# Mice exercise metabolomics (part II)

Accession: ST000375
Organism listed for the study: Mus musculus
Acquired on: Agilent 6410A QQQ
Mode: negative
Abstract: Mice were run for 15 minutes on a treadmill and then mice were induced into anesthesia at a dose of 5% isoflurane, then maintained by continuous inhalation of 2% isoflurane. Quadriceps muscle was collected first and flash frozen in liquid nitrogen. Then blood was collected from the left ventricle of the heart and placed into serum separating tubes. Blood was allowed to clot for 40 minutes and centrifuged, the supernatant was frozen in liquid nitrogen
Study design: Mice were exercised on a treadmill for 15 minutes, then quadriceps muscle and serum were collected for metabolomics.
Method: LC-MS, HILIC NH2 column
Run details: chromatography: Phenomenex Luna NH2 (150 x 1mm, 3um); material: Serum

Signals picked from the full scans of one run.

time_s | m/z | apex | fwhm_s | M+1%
225 | 199.172 | 1.1e3 | 29 | -
225 | 121.031 | 9.9e2 | 25 | -
225 | 380.981 | 7.7e2 | 11 | -
225 | 430.973 | 7.7e2 | 38 | -
225 | 444.976 | 7.3e2 | 48 | -
226 | 276.933 | 8.9e2 | 18 | -
226 | 195.036 | 7.1e2 | 11 | -
227 | 330.977 | 1.1e3 | 9 | -
227 | 297.152 | 8.9e2 | 13 | -
229 | 177.043 | 1.1e3 | 23 | -
229 | 401.002 | 6.6e2 | 55 | -
230 | 330.971 | 1.2e3 | 10 | -
230 | 265.145 | 1.2e3 | 8 | -
231 | 230.987 | 1.7e3 | 33 | -
231 | 162.840 | 1.2e3 | 97 | -
231 | 435.087 | 6.6e2 | 13 | -
233 | 325.028 | 9.7e2 | 9 | -
233 | 286.103 | 6.6e2 | 29 | -
234 | 121.030 | 1.2e3 | 108 | -
234 | 198.956 | 7.0e2 | 34 | -
235 | 329.921 | 1.0e3 | 35 | -
235 | 280.982 | 1.0e3 | 27 | -
237 | 316.059 | 9.2e2 | 11 | -
237 | 251.036 | 7.0e2 | 11 | -
237 | 225.079 | 6.6e2 | 12 | -
238 | 209.068 | 9.5e2 | 34 | -
239 | 241.216 | 7.9e2 | 8 | -
240 | 129.092 | 1.1e3 | 95 | -
240 | 352.856 | 6.5e2 | 51 | -
241 | 274.053 | 2.1e3 | 192 | -
241 | 180.991 | 1.4e3 | 67 | -
241 | 285.269 | 6.9e2 | 6 | -
242 | 329.092 | 1.1e3 | 27 | -
242 | 288.069 | 6.7e2 | 29 | -
243 | 171.138 | 1.8e3 | 17 | 19
243 | 180.988 | 1.4e3 | 13 | -
244 | 325.023 | 8.1e2 | 12 | -
245 | 211.064 | 8.1e2 | 43 | -
246 | 271.086 | 1.1e3 | 51 | -
246 | 209.935 | 8.1e2 | 35 | -
246 | 288.910 | 6.7e2 | 25 | -
247 | 260.917 | 7.5e2 | 11 | -
248 | 257.926 | 1.2e3 | 63 | -
248 | 281.249 | 1.0e3 | 10 | -
248 | 386.819 | 7.0e2 | 19 | -
249 | 259.921 | 1.1e3 | 71 | -
250 | 251.095 | 1.7e3 | 11 | -
250 | 130.993 | 1.5e3 | 49 | -
250 | 227.199 | 1.3e3 | 7 | -
250 | 257.923 | 1.1e3 | 10 | -
251 | 177.039 | 9.4e2 | 32 | -
252 | 194.906 | 1.6e3 | 36 | -
252 | 336.896 | 7.2e2 | 16 | -
253 | 269.250 | 9.4e2 | 16 | -
254 | 297.031 | 8.3e2 | 23 | -
254 | 209.071 | 7.5e2 | 7 | -
254 | 329.097 | 7.2e2 | 8 | -
254 | 336.900 | 6.8e2 | 17 | -
255 | 129.093 | 1.0e3 | 37 | -
255 | 331.101 | 8.7e2 | 42 | -
256 | 198.954 | 7.2e2 | 54 | -
257 | 276.051 | 7.8e2 | 22 | -
257 | 444.979 | 7.4e2 | 13 | -
257 | 194.987 | 6.9e2 | 49 | -
259 | 288.071 | 8.5e2 | 8 | -
259 | 334.148 | 7.4e2 | 26 | -
259 | 494.966 | 6.9e2 | 19 | -
261 | 276.933 | 9.2e2 | 28 | -
261 | 288.910 | 6.6e2 | 24 | -
262 | 313.908 | 8.0e2 | 10 | -
263 | 329.924 | 7.3e2 | 7 | -
263 | 380.980 | 6.8e2 | 16 | -
264 | 262.061 | 9.9e2 | 62 | -
264 | 494.972 | 8.1e2 | 53 | -
265 | 271.088 | 1.1e3 | 24 | -
265 | 336.901 | 7.8e2 | 8 | -
265 | 277.049 | 7.7e2 | 26 | -
265 | 244.986 | 7.1e2 | 28 | -
266 | 171.140 | 1.8e3 | 34 | -
266 | 199.170 | 1.1e3 | 30 | -
267 | 194.907 | 1.6e3 | 22 | -
267 | 705.991 | 7.8e2 | 91 | -
269 | 325.025 | 9.3e2 | 9 | -
269 | 260.921 | 8.4e2 | 29 | -
270 | 171.138 | 1.6e3 | 12 | -
270 | 284.266 | 9.4e2 | 9 | -
271 | 330.080 | 1.3e3 | 6 | -
271 | 329.923 | 8.1e2 | 40 | -
272 | 365.031 | 1.3e3 | 41 | -
272 | 313.910 | 8.1e2 | 23 | -
273 | 345.090 | 1.6e3 | 140 | -
273 | 241.219 | 1.3e3 | 21 | -
273 | 288.067 | 8.9e2 | 32 | -
277 | 744.953 | 7.9e2 | 126 | -
279 | 276.053 | 7.8e2 | 22 | -
281 | 161.842 | 9.3e2 | 18 | -
281 | 250.043 | 8.3e2 | 12 | -
283 | 280.982 | 1.1e3 | 33 | -
283 | 380.978 | 8.4e2 | 14 | -
284 | 284.268 | 9.2e2 | 12 | -
285 | 339.034 | 1.0e3 | 64 | -
285 | 195.035 | 6.7e2 | 31 | -
286 | 235.180 | 1.1e3 | 30 | -
286 | 325.020 | 1.0e3 | 20 | -
287 | 316.063 | 1.1e3 | 33 | -
287 | 271.087 | 1.0e3 | 23 | -
287 | 430.975 | 7.7e2 | 24 | -
287 | 544.966 | 7.2e2 | 125 | -
288 | 241.216 | 9.9e2 | 22 | -
288 | 444.979 | 6.8e2 | 14 | -
289 | 250.041 | 9.9e2 | 89 | -
289 | 435.084 | 7.4e2 | 35 | -
289 | 694.959 | 6.7e2 | 9 | -
290 | 330.083 | 1.0e3 | 33 | -
291 | 276.050 | 8.6e2 | 20 | -
291 | 265.147 | 8.5e2 | 12 | -
292 | 251.039 | 6.7e2 | 13 | -
293 | 135.973 | 8.1e2 | 13 | -
293 | 794.949 | 8.1e2 | 118 | -
295 | 276.937 | 7.1e2 | 15 | -
295 | 344.982 | 7.1e2 | 27 | -
296 | 365.034 | 1.0e3 | 13 | -
296 | 331.098 | 8.8e2 | 5 | -
296 | 177.040 | 8.3e2 | 17 | -
297 | 325.019 | 8.2e2 | 7 | -
297 | 435.088 | 6.5e2 | 27 | -
298 | 250.041 | 9.5e2 | 10 | -
298 | 276.054 | 8.9e2 | 27 | -
298 | 209.935 | 8.6e2 | 29 | -
298 | 144.067 | 7.7e2 | 14 | -
299 | 259.921 | 8.8e2 | 7 | -
299 | 262.066 | 8.7e2 | 10 | -
299 | 316.066 | 8.3e2 | 10 | -
300 | 199.805 | 1.4e3 | 65 | -
300 | 211.065 | 8.3e2 | 13 | -
301 | 262.059 | 9.1e2 | 16 | -
303 | 136.892 | 1.4e3 | 121 | -
303 | 235.183 | 1.3e3 | 47 | -
303 | 339.035 | 9.4e2 | 47 | -
303 | 135.972 | 7.9e2 | 68 | -
303 | 694.955 | 7.9e2 | 51 | -
304 | 365.032 | 1.0e3 | 26 | -
305 | 330.973 | 1.2e3 | 16 | -
305 | 271.085 | 1.1e3 | 18 | -
305 | 444.977 | 6.7e2 | 12 | -
306 | 208.072 | 1.8e3 | 133 | -
306 | 180.990 | 1.1e3 | 13 | -
307 | 331.099 | 7.2e2 | 5 | -
309 | 288.069 | 7.2e2 | 28 | -
310 | 209.935 | 8.7e2 | 48 | -
311 | 199.171 | 1.9e3 | 32 | -
311 | 280.984 | 1.2e3 | 58 | -
312 | 154.947 | 1.8e3 | 141 | -
312 | 177.042 | 9.9e2 | 35 | -
312 | 494.966 | 8.7e2 | 27 | -
313 | 180.991 | 1.3e3 | 56 | -
313 | 330.078 | 8.2e2 | 10 | -
313 | 334.150 | 7.8e2 | 33 | -
314 | 325.023 | 8.7e2 | 21 | -
316 | 331.100 | 7.5e2 | 18 | -
317 | 314.906 | 1.2e3 | 35 | -
317 | 365.028 | 9.1e2 | 11 | -
317 | 262.063 | 7.8e2 | 6 | -
317 | 329.923 | 6.5e2 | 39 | -
318 | 336.898 | 8.3e2 | 52 | -
318 | 241.221 | 6.9e2 | 11 | -
319 | 211.064 | 7.8e2 | 20 | -
319 | 297.026 | 6.8e2 | 8 | -
320 | 380.974 | 9.5e2 | 28 | -
320 | 276.931 | 8.7e2 | 46 | -
322 | 241.216 | 8.8e2 | 15 | -
322 | 352.857 | 6.7e2 | 31 | -
324 | 494.971 | 8.7e2 | 42 | -
324 | 344.978 | 7.5e2 | 15 | -
325 | 286.913 | 1.8e3 | 136 | -
325 | 394.976 | 8.8e2 | 59 | -
326 | 225.082 | 8.7e2 | 24 | -
326 | 284.268 | 8.1e2 | 46 | -
326 | 444.975 | 6.9e2 | 11 | -
326 | 334.147 | 6.6e2 | 31 | -
327 | 329.095 | 9.5e2 | 37 | -
328 | 276.053 | 9.2e2 | 12 | -
328 | 880.024 | 7.7e2 | 54 | -
329 | 388.131 | 1.0e3 | 22 | -
329 | 265.149 | 8.2e2 | 27 | -
329 | 347.093 | 7.2e2 | 10 | -
330 | 288.909 | 8.9e2 | 35 | -
330 | 92.931 | 8.0e2 | 8 | -
332 | 250.042 | 8.8e2 | 14 | -
333 | 162.840 | 1.0e3 | 69 | -
333 | 286.107 | 6.7e2 | 24 | -
334 | 314.906 | 9.8e2 | 17 | -
334 | 276.047 | 7.9e2 | 10 | -
334 | 250.046 | 6.8e2 | 11 | -
336 | 339.034 | 1.1e3 | 14 | -
336 | 265.149 | 8.7e2 | 32 | -
338 | 199.169 | 1.1e3 | 9 | -
338 | 250.040 | 8.9e2 | 7 | -
338 | 177.040 | 7.7e2 | 9 | -
339 | 347.095 | 7.6e2 | 21 | -
